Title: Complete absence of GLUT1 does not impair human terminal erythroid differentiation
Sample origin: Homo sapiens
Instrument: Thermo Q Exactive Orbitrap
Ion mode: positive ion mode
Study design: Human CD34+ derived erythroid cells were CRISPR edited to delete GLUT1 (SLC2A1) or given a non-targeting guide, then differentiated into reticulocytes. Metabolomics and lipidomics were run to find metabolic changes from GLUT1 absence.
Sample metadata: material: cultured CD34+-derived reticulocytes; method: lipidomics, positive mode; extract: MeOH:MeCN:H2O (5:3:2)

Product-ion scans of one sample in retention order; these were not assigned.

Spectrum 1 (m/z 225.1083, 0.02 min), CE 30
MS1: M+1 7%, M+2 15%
55.9725 20
57.0342 19
92.1016 31
101.0089 211
101.9502 26
119.0192 664
124.0244 184
124.8493 25
137.0293 196
137.0953 30
142.0349 999
160.0453 232
161.0657 402
179.0761 176
207.0175 25

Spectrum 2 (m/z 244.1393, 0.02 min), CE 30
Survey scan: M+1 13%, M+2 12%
92.1048 34
101.0087 313
101.9502 42
119.0192 999
124.0247 96
137.0295 200
142.0348 512
143.0557 56
158.9718 25
160.0454 140
161.0293 63
161.0658 840
179.0402 44
179.0764 357
179.9776 36
184.0817 37

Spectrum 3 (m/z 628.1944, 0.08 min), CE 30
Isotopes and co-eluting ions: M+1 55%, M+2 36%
78.3901 762
83.5717 857
84.1284 852
166.5151 881
563.0856 999

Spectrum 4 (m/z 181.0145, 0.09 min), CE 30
53.9371 20
54.9266 18
56.9658 34
98.9758 999
116.9726 203
116.9861 551
134.9964 276
139.9883 66
140.0008 35
140.1041 26
140.9911 85
153.0082 34
158.0125 51

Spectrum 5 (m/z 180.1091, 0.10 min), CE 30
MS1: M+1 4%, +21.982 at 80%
59.0613 999
92.1018 178
153.9775 147
169.1354 142

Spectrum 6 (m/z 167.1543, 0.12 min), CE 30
57.9315 60
92.1038 80
107.0857 81
121.0166 162
139.1114 81
144.0326 290
149.0232 410
162.0429 87
167.1544 999

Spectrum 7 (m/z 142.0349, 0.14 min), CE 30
50.9922 104
101.0087 293
114.0910 151
118.9677 802
119.0191 999
124.1120 180
137.0292 205
142.0349 786

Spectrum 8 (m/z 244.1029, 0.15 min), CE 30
101.0086 257
101.9500 72
115.0835 51
119.0192 994
124.0247 85
130.8952 42
137.0294 291
138.1146 45
142.0347 626
160.0453 100
161.0293 60
161.0658 999
164.8123 43
179.0402 63
179.0765 425
179.9783 51
184.0819 54
191.8605 51

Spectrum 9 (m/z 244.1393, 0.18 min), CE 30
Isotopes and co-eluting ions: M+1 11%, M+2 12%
101.0088 242
119.0191 999
124.0243 74
133.9972 30
137.0292 227
142.0349 640
143.0553 48
160.0464 151
161.0293 53
161.0659 751
165.9273 36
179.0404 52
179.0766 364
179.9782 38
184.0817 61

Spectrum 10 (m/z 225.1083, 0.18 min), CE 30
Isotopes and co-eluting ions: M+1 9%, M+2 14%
82.9989 22
92.1019 27
101.0088 147
101.9501 46
119.0191 649
119.9603 18
124.0247 98
137.0295 199
142.0349 999
160.0454 238
161.0658 324
165.0515 30
168.0790 19
179.0761 186
181.8850 18
184.0814 32

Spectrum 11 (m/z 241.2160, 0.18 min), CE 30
85.9968 22
98.9758 999
114.9829 77
116.9861 660
134.9967 262
135.9565 51
140.0018 152
153.0064 36
153.9667 48
158.0124 334
158.9723 280
160.8403 27
176.0232 51
176.9829 638
177.0433 72
195.0539 29
199.9991 30
206.8822 26

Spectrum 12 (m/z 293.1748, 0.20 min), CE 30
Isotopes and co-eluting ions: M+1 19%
67.0933 120
181.0498 174
189.1980 136
200.7861 137
209.1176 246
237.1121 443
258.9401 142
293.1737 999

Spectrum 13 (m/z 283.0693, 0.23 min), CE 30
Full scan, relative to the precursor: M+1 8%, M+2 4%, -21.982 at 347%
283.0047 6
283.0183 5
283.0695 999
283.1215 6
283.1345 7

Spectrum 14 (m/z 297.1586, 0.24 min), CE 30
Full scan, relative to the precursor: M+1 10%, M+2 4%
59.0612 999
239.1057 302

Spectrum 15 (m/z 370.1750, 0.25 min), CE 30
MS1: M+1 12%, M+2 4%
90.0555 89
132.0767 999

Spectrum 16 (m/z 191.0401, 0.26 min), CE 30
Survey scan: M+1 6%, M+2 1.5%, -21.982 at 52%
62.9826 30
114.8935 7
149.0232 6
173.0297 150
191.0401 999

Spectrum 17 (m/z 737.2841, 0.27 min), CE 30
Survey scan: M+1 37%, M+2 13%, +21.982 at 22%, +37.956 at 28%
92.1036 82
103.9075 78
112.8960 510
114.8934 241
116.8910 81
245.0366 75
261.0877 292
283.0696 252
299.0442 999
301.0417 99
315.0182 184
515.6832 94
578.8555 90
711.9288 92
727.9020 87

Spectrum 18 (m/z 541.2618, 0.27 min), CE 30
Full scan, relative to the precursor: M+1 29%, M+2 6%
96.9223 37
112.8961 34
114.8934 109
136.9403 21
152.8545 7
160.9662 7
207.0146 7
243.1460 8
283.0703 29
299.0435 43
301.0422 19
315.0181 31
399.0406 8
449.3720 7
541.2620 999

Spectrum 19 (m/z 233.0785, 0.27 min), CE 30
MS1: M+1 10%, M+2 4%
57.9011 21
74.8919 18
85.9448 22
92.1028 67
112.8962 64
114.8934 214
116.8913 28
192.0247 42
192.0434 60
219.2714 19
233.0786 999

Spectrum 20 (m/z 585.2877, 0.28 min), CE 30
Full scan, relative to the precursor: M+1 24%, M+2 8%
65.0286 19
65.0323 45
82.0860 7
92.1011 10
104.0854 8
112.8960 24
114.8929 11
177.1934 8
207.0155 9
220.0308 9
275.0564 9
275.7502 9
283.0698 22
299.0433 48
343.9969 10
435.0957 11
500.3145 9
585.2879 999

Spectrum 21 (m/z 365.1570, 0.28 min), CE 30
283.0696 999
365.1568 144

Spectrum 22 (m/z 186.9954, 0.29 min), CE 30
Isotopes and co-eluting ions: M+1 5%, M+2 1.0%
104.9927 999
112.8959 17

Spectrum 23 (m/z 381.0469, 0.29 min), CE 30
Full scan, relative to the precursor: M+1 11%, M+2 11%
207.0138 11
283.0697 35
299.0436 999

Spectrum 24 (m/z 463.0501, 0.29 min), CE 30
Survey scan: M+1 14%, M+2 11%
98.9195 11
112.8962 11
135.0029 14
283.0696 50
299.0437 999
315.0169 14

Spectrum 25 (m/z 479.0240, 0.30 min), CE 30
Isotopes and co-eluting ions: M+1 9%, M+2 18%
98.9194 12
112.8960 41
114.8931 45
116.8918 14
136.9394 11
150.9766 28
180.9038 11
207.0136 11
299.0437 999
299.0791 15
300.0462 15
301.0404 13
315.0174 619

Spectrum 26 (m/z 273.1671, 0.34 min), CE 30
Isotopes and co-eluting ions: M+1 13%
92.1031 35
114.8933 68
125.8801 13
191.0400 208
191.0763 85
196.8778 27
212.8520 29
273.1670 999

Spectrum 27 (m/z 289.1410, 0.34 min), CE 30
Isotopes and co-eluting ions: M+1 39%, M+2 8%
55.9045 97
57.0114 87
68.9950 92
85.0288 175
120.9664 440
162.9766 999
190.9707 554
191.0395 118
207.0141 628
207.0508 300
208.9819 813
289.1376 878

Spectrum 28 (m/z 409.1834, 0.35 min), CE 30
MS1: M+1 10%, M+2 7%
80.9484 160
92.1018 112
104.9927 618
112.8959 162
180.9044 111
186.9949 213
320.8070 179
409.1811 999

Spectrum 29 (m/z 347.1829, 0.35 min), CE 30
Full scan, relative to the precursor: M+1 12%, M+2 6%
85.1023 50
92.1045 55
95.0596 56
101.1294 47
191.0403 60
207.0148 122
207.0500 70
347.1820 999

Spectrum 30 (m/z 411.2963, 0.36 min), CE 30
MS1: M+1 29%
58.0658 21
82.9454 17
92.1039 24
104.9926 21
122.0185 16
241.1538 16
319.9730 17
352.2228 999
352.2672 32
372.2960 18
